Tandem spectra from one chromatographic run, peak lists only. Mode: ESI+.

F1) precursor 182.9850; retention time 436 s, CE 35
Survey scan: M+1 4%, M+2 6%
MZ	relative abundance
167.0957	21
142.0119	999
139.1240	35

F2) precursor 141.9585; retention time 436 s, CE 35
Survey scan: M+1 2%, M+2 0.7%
MZ	relative abundance
113.9897	106
98.0492	999

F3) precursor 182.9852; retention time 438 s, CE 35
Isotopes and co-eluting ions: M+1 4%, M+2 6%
MZ	relative abundance
167.0208	23
142.0156	999
139.1517	34

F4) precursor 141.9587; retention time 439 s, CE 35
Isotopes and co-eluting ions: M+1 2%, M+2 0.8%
MZ	relative abundance
113.9791	96
98.0638	999

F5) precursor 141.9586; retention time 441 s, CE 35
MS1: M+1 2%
MZ	relative abundance
114.0041	92
98.0315	999

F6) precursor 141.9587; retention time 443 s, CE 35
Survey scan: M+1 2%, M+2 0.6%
MZ	relative abundance
114.0646	99
98.0280	999

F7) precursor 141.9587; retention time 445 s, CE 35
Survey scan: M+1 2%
MZ	relative abundance
113.9879	90
98.0529	999

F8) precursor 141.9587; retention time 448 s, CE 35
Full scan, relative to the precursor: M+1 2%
MZ	relative abundance
114.0107	104
98.0607	999

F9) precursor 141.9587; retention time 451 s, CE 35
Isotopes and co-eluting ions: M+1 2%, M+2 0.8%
MZ	relative abundance
114.0817	96
98.0171	999

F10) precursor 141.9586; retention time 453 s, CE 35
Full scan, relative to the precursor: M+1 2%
MZ	relative abundance
114.0345	99
98.0393	999

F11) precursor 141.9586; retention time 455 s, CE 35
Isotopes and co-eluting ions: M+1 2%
MZ	relative abundance
113.9544	102
98.0648	999

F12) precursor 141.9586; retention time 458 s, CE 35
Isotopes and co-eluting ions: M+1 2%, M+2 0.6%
MZ	relative abundance
114.0639	107
98.0509	999

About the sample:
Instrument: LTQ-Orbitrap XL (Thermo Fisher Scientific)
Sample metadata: blank injection
Title: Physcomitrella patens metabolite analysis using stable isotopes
